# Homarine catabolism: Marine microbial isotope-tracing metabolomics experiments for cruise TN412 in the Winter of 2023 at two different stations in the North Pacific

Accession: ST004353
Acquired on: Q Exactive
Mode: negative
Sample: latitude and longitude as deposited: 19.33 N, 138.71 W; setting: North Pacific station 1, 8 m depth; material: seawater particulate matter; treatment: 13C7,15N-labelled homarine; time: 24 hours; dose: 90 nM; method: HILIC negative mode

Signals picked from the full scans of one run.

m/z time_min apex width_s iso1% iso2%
165.041 6.61 5.5e4 34 - -
203.057 6.61 5.0e4 27 - -
162.030 6.61 4.7e4 36 - -
192.089 6.62 4.5e4 9 - -
171.138 6.62 4.5e4 14 - -
61.004 6.64 6.8e4 23 - -
251.105 6.64 5.9e4 28 - -
160.087 6.64 4.6e4 12 - -
138.941 6.64 4.4e4 21 - -
61.027 6.65 7.9e4 44 - -
152.082 6.65 6.3e4 32 - -
168.077 6.65 5.1e4 63 - -
217.084 6.65 4.9e4 30 - -
170.072 6.65 4.6e4 10 - -
214.109 6.65 4.5e4 11 - -
111.019 6.67 1.7e5 25 - -
224.094 6.67 7.0e4 52 - -
146.024 6.68 5.3e4 34 - -
264.100 6.68 4.6e4 7 - -
199.098 6.68 4.3e4 23 - -
226.110 6.70 5.2e4 43 - -
82.048 6.70 4.3e4 28 - -
126.030 6.71 4.4e4 32 - -
61.998 6.73 1.1e5 98 - -
61.036 6.73 7.0e4 19 - -
207.066 6.76 7.0e4 24 - -
103.029 6.79 5.5e4 55 - -
163.070 6.79 4.2e4 9 - -
212.132 6.81 4.7e4 30 - -
153.030 6.82 5.2e4 33 - -
123.030 6.82 4.3e4 24 - -
108.045 6.84 5.3e4 33 - -
251.105 6.85 4.8e4 19 - -
192.077 6.87 4.5e4 16 - -
178.081 6.87 4.3e4 7 - -
185.046 6.90 4.4e4 20 - -
149.035 6.92 5.6e4 28 - -
215.068 6.92 4.7e4 11 - -
66.017 6.95 6.1e4 26 - -
97.003 6.95 5.4e4 10 - -
